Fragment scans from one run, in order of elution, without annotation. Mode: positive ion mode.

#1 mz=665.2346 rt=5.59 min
335.1277=216
337.1036=7153
338.1092=1345
339.1130=229
351.0561=268
351.1207=9999
352.1227=2376
353.0788=239
353.1239=400
663.4197=284

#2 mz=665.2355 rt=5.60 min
337.0453=255
337.1035=7968
338.1084=1838
339.1084=339
351.1192=9999
352.1209=2331
353.1289=395
663.4066=273

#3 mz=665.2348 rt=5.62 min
263.7794=223
335.2141=223
337.1029=8090
338.1041=854
339.1163=243
351.1205=9999
352.1220=2033
353.1272=312
400.9956=219
662.1320=449
663.4316=1231

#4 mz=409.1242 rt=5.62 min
85.0278=704
99.0778=904
107.0481=528
141.1249=427
143.0494=603
153.0474=704
153.0651=879
163.0759=553
164.8241=879
204.8701=704
241.0816=578
252.9333=427
261.1078=678
269.0374=477
285.0695=553
313.0907=503
343.1840=678
347.0055=528
366.0796=452
371.0737=879
377.2217=653
400.1795=477
405.1546=503
406.1485=477
407.0559=578
407.1786=1282
407.2054=1306
409.1215=9999

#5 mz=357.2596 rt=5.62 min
93.0656=161
105.0340=128
115.0742=161
123.1178=242
153.1250=121
165.0852=128
169.0864=182
177.1593=141
182.1066=121
188.0471=283
196.1071=236
215.0286=148
237.2196=175
263.9924=121
279.2284=108
287.1634=121
296.2626=121
296.3301=128
299.1523=188
311.1439=108
321.2314=114
325.9870=310
336.2196=114
340.2815=155
342.2946=135
355.0340=148
355.2912=236
357.2619=9999

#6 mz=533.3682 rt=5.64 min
95.0863=355
117.0276=313
120.9037=292
149.0589=1367
164.9124=251
169.0965=261
193.0801=522
193.1188=271
287.1771=323
307.0504=282
307.1181=282
308.1216=313
332.2381=459
345.1623=251
347.2036=251
366.1231=251
467.2527=292
478.2878=334
487.1241=345
518.7719=282
528.0260=470
530.3519=355
530.4133=428
531.0009=282
531.2769=355
531.3331=741
531.3683=1190
533.3696=9999

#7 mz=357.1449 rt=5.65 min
137.1353=766
141.0547=1532
141.1273=2393
207.1402=957
215.0204=766
300.2373=1149
311.1342=1244
321.2444=2106
327.3344=1484
332.2944=814
333.1119=766
357.1437=9999

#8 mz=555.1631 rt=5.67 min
101.0503=774
108.0889=836
119.0509=929
143.1065=1022
146.0952=743
162.0610=867
207.1010=805
221.1148=1238
223.1330=1114
246.1240=836
247.1068=1177
270.2082=743
309.1848=1022
335.1874=929
345.1909=867
364.3701=898
368.2115=805
369.1997=959
393.0352=743
395.1624=805
395.3341=898
412.2355=774
469.2212=898
540.3462=1207
541.3331=1146
552.5342=959
553.3104=1485
555.1673=9999

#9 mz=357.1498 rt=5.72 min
81.0641=4920
135.1173=5413
161.0266=4920
163.0776=5413
169.0497=9999
196.1417=4591
207.1071=3936
255.1536=4591
263.1591=2953
264.1316=4427
303.2358=4101
313.1462=3936
337.0646=4265
337.2719=3115
355.1835=6070
355.2784=4755

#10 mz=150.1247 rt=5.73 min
105.0110=76
105.0333=531
106.0745=80
120.0808=58
121.0983=69
134.0983=171
135.1035=1305
139.8942=84
150.1273=9999

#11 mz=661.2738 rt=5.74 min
89.0566=941
155.0672=609
238.0923=498
267.0904=498
276.1659=498
279.2484=554
291.0644=498
291.0935=1291
318.1662=498
319.1866=517
337.1081=3469
344.9321=590
345.1641=1476
345.1944=738
346.1920=720
347.1595=9999
348.1595=2712
365.1334=1088
371.2422=517
376.8556=572
381.1337=572
497.1287=517
503.1797=554
518.2482=590
595.3346=609
618.2880=572
648.9712=867
659.3828=664

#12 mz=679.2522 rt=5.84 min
337.1043=9999
338.1086=1841
339.1129=208
365.1351=4702
366.1384=1108
367.1389=245
676.4013=604
676.9088=623
677.4008=206

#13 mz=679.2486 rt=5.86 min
337.1041=9999
338.1072=1919
339.1154=472
365.1358=6830
366.1390=1587
676.9063=375
677.3979=307

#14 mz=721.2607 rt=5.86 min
105.0392=513
125.0933=456
149.0586=456
163.0748=3191
164.0791=513
171.1081=413
199.0879=427
213.1304=598
217.0507=555
265.1682=399
317.2047=470
359.2165=641
363.2542=456
365.1359=9999
366.1388=3247
367.1436=612
367.1783=584
375.2976=399
379.1121=4372
380.1176=1354
381.1079=883
382.1121=726
432.2605=598
514.2532=384
568.3542=413
595.3723=442
702.8668=499
712.6810=527

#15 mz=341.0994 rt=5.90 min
105.0337=1750
133.0667=1063
142.9420=333
149.0575=2187
163.0302=542
163.0750=9999
184.1074=500
191.1340=604
223.0849=771
242.2820=333
265.1494=375
270.1401=375
279.2372=375
282.8970=500
296.3289=542
322.1192=333
327.1818=562
336.9592=438
338.6716=375
339.1046=2250

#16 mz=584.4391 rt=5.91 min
85.1007=329
109.1018=255
113.1293=222
151.0750=304
164.9390=362
171.0646=263
173.1223=296
177.1142=222
180.0349=337
198.0870=230
234.0857=255
242.2829=9999
243.2873=1889
251.1178=230
267.1561=526
315.1950=394
350.1188=238
365.1317=337
370.2531=296
399.2434=230
491.3175=247
505.2862=230
561.6412=247
564.3816=320
566.4208=288
571.0013=247
581.3243=821
581.3715=616

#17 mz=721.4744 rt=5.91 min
104.0088=914
131.0343=1315
161.1378=972
168.1055=714
175.1088=800
203.0681=800
215.2144=771
285.1086=1000
309.1465=1086
327.0639=685
343.2172=857
364.1919=714
365.1355=6454
366.1349=1000
367.2423=714
371.1775=771
379.1543=2342
379.2686=800
381.1109=6825
382.1169=1628
419.2199=829
491.7174=1000
511.2228=743
537.7020=743
719.4164=685
719.4625=743
719.4947=1142
721.4705=9999

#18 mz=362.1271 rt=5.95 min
105.0331=2636
163.0750=9999
164.0791=1416
243.0983=202
301.1097=320
362.1272=968

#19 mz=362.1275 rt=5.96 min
105.0334=2290
106.0360=250
163.0748=9999
164.0790=1456
215.0232=276
301.1093=244
362.1270=768

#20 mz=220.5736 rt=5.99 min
77.0392=983
90.9763=540
105.0029=442
105.0340=9999
106.0376=1499
150.9828=835
153.9903=1179
160.9915=614
163.0719=1376
164.0778=712
165.9946=737
168.9883=1130
179.0016=2433
180.0047=663
181.9927=565
191.0579=491
192.0294=540
197.0117=1965
203.1467=737
209.0244=418
209.0644=2383
209.2229=639
210.0673=614
211.0244=1229
215.0221=9384
216.0257=909
218.0678=2727

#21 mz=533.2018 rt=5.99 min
105.0340=1106
149.0596=451
163.0751=1650
179.0015=300
197.0116=481
215.0240=400
301.1085=420
319.0487=220
351.1432=232
362.1275=9999
363.1303=1012
364.1237=329
399.1119=901
400.1146=497
503.1388=1684
504.1384=467
521.1470=471

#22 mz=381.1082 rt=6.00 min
105.0131=763
105.0326=735
143.1078=490
145.0500=1008
164.0744=518
185.1287=490
225.1072=599
226.0101=545
236.0160=463
319.1912=654
319.2300=436
334.2881=599
340.1727=545
363.3076=490
378.9156=490
379.1529=490
381.1102=9999

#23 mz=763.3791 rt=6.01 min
321.1461=1022
365.1368=4284
366.1400=952
419.1871=316
421.2327=9999
422.2384=2253
423.0875=269
423.2304=316
427.1092=313
437.0827=225

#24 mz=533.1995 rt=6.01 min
105.0333=1532
160.9908=233
163.0747=2259
164.0788=240
178.9982=278
197.0127=574
215.0245=381
261.0780=209
301.1106=522
319.0508=281
362.1280=9999
363.1306=948
364.1262=270
381.0984=432
399.1103=1000
503.1371=1943
504.1451=554
521.1495=717
522.1542=300

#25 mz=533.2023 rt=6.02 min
105.0333=1059
163.0751=1418
179.0002=270
197.0118=505
215.0212=238
301.1075=354
362.1280=9999
363.1322=1203
399.1103=763
400.1143=282
503.1408=1299
504.1422=385
521.1490=597

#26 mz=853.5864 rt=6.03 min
129.0680=171
133.0846=284
177.1107=195
184.0744=254
225.1295=236
247.2001=248
257.9705=213
305.1105=183
362.1347=296
365.1425=1254
366.1382=266
371.2344=183
487.2518=183
511.1615=248
515.2983=213
551.3048=331
595.3275=325
683.3951=254
740.9006=201
808.0016=881
815.4825=307
815.9858=290
821.9315=213
849.5265=195
849.6240=254
850.0377=242
850.5828=207
853.5877=9999

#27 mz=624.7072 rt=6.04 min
89.0584=1472
93.0727=305
117.0900=399
121.0657=530
124.0818=347
133.0872=1467
144.0758=281
165.0907=295
166.0898=441
177.1110=937
221.1429=286
232.1231=422
243.1208=305
247.2028=474
291.2288=342
323.8396=295
347.2059=431
365.0800=534
365.1361=9999
366.1395=2368
407.2054=431
451.2351=713
495.2553=323
617.3801=474
621.3959=441
622.0308=464
623.0590=947
624.7045=7236

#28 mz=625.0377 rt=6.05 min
85.1008=230
89.0592=870
121.0640=286
133.0848=698
144.0771=281
165.0883=203
166.0910=259
177.1135=555
291.2316=217
333.2155=246
365.1354=9999
366.1385=1909
407.2050=246
451.2309=256
617.3729=254
617.7112=204
622.6882=301
623.0507=1280
623.3876=743
625.0360=6708

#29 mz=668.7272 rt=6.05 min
89.0598=1345
117.0900=629
121.0598=330
133.0856=1428
166.0901=835
175.0981=356
177.1071=624
199.0938=603
221.1380=438
247.2046=381
248.1309=459
333.2157=469
365.1361=407
371.1662=1180
419.2211=376
451.2336=695
539.2797=376
551.3261=340
559.3128=366
595.3366=397
611.3244=325
619.3616=350
661.7335=598
665.3918=433
665.4313=350
666.7109=608
667.0748=2911
668.7286=9999

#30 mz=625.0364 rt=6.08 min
89.0598=686
133.0850=1007
144.0737=386
166.0914=527
168.1041=214
177.1115=824
221.1369=317
232.1273=227
247.2065=487
248.2114=224
287.1539=275
291.2324=222
331.1742=195
365.1362=858
366.1360=252
407.2018=302
451.2314=405
495.2537=344
580.6702=233
581.3417=201
617.3786=634
617.7033=252
618.0477=208
622.0227=241
622.6931=325
623.0480=2222
623.3818=2084
625.0352=9999

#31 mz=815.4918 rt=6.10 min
87.0420=173
89.0598=459
121.0635=97
133.0867=428
144.0753=196
177.1109=231
221.1368=106
247.2052=369
287.1475=95
291.2331=201
363.1752=102
365.1329=114
407.2056=92
451.2338=106
495.2510=100
551.3008=114
595.3356=107
683.3848=114
772.4408=147
772.9346=145
773.4437=102
804.4999=156
805.5018=95
811.5323=165
812.4811=101
813.0128=2654
813.5135=2871
815.4893=9999

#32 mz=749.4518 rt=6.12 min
85.1007=79
89.0600=432
117.0887=78
127.1475=76
133.0856=517
144.0772=98
165.0910=110
166.0900=72
175.0966=87
177.1125=402
199.1251=149
221.1390=215
243.1518=139
247.2060=212
265.1646=162
291.2328=273
335.2599=75
407.2012=70
451.2299=92
683.4098=73
706.3959=100
706.9092=82
738.4588=205
738.9636=266
739.4622=118
746.9734=3198
747.4738=2556
749.4504=9999

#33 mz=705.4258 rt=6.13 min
85.1011=123
87.0443=125
89.0596=382
121.0641=80
127.1470=61
131.0707=77
133.0858=525
155.0996=89
166.0910=101
175.0956=68
177.1117=382
199.1254=167
221.1371=219
243.1522=123
247.2039=156
265.1625=129
291.2311=229
335.2592=96
365.1358=327
407.2038=106
451.2308=91
694.4346=313
694.9340=218
695.4354=121
702.4110=87
702.9466=2561
703.4483=1938
705.4241=9999

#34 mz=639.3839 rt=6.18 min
85.1025=128
87.0435=68
89.0590=268
121.0631=150
133.0848=557
149.0942=76
165.0891=108
166.0910=72
175.0962=71
177.1112=276
199.1236=77
221.1379=187
232.1318=90
247.2049=160
265.1654=116
276.1575=69
291.2307=241
365.1380=92
407.1994=130
451.2263=93
495.2555=84
628.3939=299
628.8945=236
629.3954=124
636.3749=135
636.9057=1420
637.4089=1297
639.3838=9999

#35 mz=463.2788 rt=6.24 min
80.0555=222
89.0593=420
110.9794=127
119.0907=176
121.0656=324
125.0848=145
127.1462=229
133.0849=289
144.0904=130
147.0831=187
165.0913=314
177.1128=137
188.1044=152
199.1062=169
208.9897=113
221.1434=222
232.1328=219
247.2118=166
253.1439=120
275.1538=134
323.1977=162
376.2047=127
389.2186=166
460.1504=148
460.7609=176
463.2800=9999

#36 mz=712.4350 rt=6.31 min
87.0409=497
89.0604=354
119.0876=271
133.0876=256
175.0976=279
176.9872=271
177.1084=716
201.1225=324
256.1317=332
258.1453=324
268.1870=347
305.1564=264
317.1699=264
347.4086=264
365.1408=399
366.1349=249
420.2057=347
517.4039=256
646.3756=309
655.3458=309
672.2868=249
673.9656=256
701.9517=482
708.4934=1658
709.4897=1258
709.9644=2539
710.4625=2080
712.4301=9999

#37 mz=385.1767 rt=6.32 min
113.0970=209
120.1021=246
121.0045=182
121.0988=327
123.0106=264
151.0322=146
166.0770=273
169.0852=173
223.1662=200
239.1759=200
244.8631=309
265.0737=246
269.2219=146
315.1890=319
336.8013=191
341.2088=246
342.2191=209
342.2535=200
343.1978=182
359.2315=200
379.7887=155
383.2661=200
383.3134=173
385.1770=9999

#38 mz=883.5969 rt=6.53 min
133.0878=102
177.1111=56
879.6493=311
880.6475=186
883.5977=9999

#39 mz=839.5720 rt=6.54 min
133.0851=57
835.6178=276
836.6256=216
839.5718=9999

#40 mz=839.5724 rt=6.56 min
133.0861=65
501.2565=87
835.6167=194
836.6196=165
839.5723=9999

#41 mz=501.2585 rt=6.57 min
155.1065=109
177.1105=169
215.0434=512
233.0492=140
327.1324=349
328.6645=162
333.0840=103
343.1432=109
345.1466=175
371.1241=696
389.1324=428
399.1902=527
400.1949=119
401.2039=234
402.2151=343
415.1714=140
427.1864=278
428.1861=109
445.1967=784
446.1947=368
497.7910=147
497.8365=169
498.3224=680
498.8299=571
499.1012=109
499.2884=309
499.3621=415
501.2583=9999

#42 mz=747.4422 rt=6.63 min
179.0690=353
259.0358=292
315.0957=404
333.1091=231
389.1699=638
445.2323=9999
446.2364=2237
447.2368=363

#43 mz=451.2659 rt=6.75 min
87.0444=188
109.0986=182
123.0790=163
133.0855=483
137.1007=207
140.0708=220
145.1053=238
199.1211=232
207.1705=270
236.1496=276
253.1369=176
267.1120=170
283.1742=176
297.2576=238
325.1902=176
354.8090=170
395.2057=433
396.2112=314
419.3200=182
432.3220=238
435.2261=220
435.3192=389
437.3538=170
442.2911=188
442.8035=232
449.2376=452
449.3348=226
451.2666=9999

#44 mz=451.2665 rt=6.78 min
83.0850=194
103.0383=319
125.1325=152
133.1016=187
145.0642=229
159.1168=173
161.0988=152
163.1137=215
169.0881=166
226.9012=145
230.9737=194
275.2744=187
277.2191=159
288.1483=166
338.0984=166
351.1890=215
367.3276=166
396.0871=215
396.2096=346
398.6938=249
431.3141=201
431.3499=145
433.2932=145
437.2563=166
449.1871=145
449.2527=471
449.3219=388
451.2665=9999

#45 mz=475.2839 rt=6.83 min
93.0509=459
123.0062=2119
125.0205=580
141.0183=3859
159.0264=2375
169.0115=4480
186.9896=418
187.0237=8515
188.0256=796
197.0142=661
215.0184=5991
216.0217=729
221.1364=405
233.0290=472
243.0778=958
271.0811=9999
272.0879=729
299.1443=1957
317.1271=513
317.1641=526
327.1474=729
328.1571=486
345.1576=1404
373.2180=405
401.2145=594
402.2336=499
472.3289=675
473.3225=810

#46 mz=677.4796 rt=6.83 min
120.0857=128
131.0695=133
133.0826=143
141.1624=138
157.1168=172
171.1052=123
188.1269=177
286.0599=187
303.1488=138
311.2572=123
337.1054=1351
340.1673=147
351.2818=138
362.2706=162
365.1357=1356
366.1397=432
385.2364=143
472.3570=128
474.2719=147
487.8388=147
621.3721=177
657.4713=123
661.4322=172
674.1346=128
674.4951=152
675.4588=265
675.5110=305
677.4797=9999

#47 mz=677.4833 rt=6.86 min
86.1114=167
147.1133=132
170.1047=167
187.0466=142
189.0724=167
191.1066=132
204.0236=132
262.9904=137
273.1711=157
333.2142=127
337.1052=1734
338.1077=355
339.1664=147
363.2696=127
364.9271=188
365.0702=162
365.1349=3266
366.1389=669
391.1004=162
417.2585=173
442.8548=132
481.2524=198
620.3730=167
674.4362=173
675.4586=370
675.6155=157
675.8558=147
677.4820=9999

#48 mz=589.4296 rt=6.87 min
101.0692=103
135.0630=115
164.9286=199
169.0801=103
186.9129=103
232.1267=146
246.0652=107
271.1125=130
273.1798=126
292.8835=107
299.0844=103
326.7893=96
397.4174=115
403.2387=107
412.3697=111
479.7684=123
489.1430=103
515.3776=100
540.0475=111
545.3724=138
573.3234=119
573.4047=96
573.7731=115
574.8749=115
587.2908=161
587.3727=230
587.4610=142
589.4288=9999

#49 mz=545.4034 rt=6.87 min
99.0463=107
101.0702=103
109.0695=171
127.1457=107
147.0429=150
193.0430=103
204.9222=132
242.2829=115
254.1439=103
267.0762=115
273.1740=154
334.1942=111
337.0991=295
347.2231=115
395.0474=141
439.3114=111
447.2737=162
449.3446=115
471.2532=111
482.2833=120
525.3777=120
529.3698=201
542.9857=128
543.3260=248
543.3643=205
543.4006=342
543.4830=115
545.4021=9999

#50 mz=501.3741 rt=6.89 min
83.0523=121
117.0948=125
128.9526=112
144.0732=112
157.0988=134
186.9135=215
230.1655=197
247.2362=108
271.8895=197
273.1806=341
300.0375=170
320.2657=193
321.1132=112
353.2803=130
428.4832=134
439.2796=112
441.3253=103
453.3354=117
457.2767=188
471.2177=139
480.3801=134
482.3800=103
483.3162=112
498.2686=399
498.3404=184
499.2815=130
499.3761=3291
501.3762=9999

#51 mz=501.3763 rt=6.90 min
85.1058=112
134.0885=92
161.1037=73
177.1227=71
190.8488=95
196.9895=68
226.9471=136
261.1169=79
273.1858=87
311.1476=73
321.1966=98
337.1017=68
363.0959=68
367.1870=92
408.2930=68
416.2421=73
416.9503=90
435.1927=76
441.3203=101
443.8630=73
457.9698=71
497.5919=152
498.2613=68
498.3030=79
499.2482=84
499.3189=226
499.3699=1335
501.3748=9999

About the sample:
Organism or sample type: Homo sapiens
Instrument: maXis
Study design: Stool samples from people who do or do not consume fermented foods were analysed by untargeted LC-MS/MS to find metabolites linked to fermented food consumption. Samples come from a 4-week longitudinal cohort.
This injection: material: feces
Title: Danone fermentation study
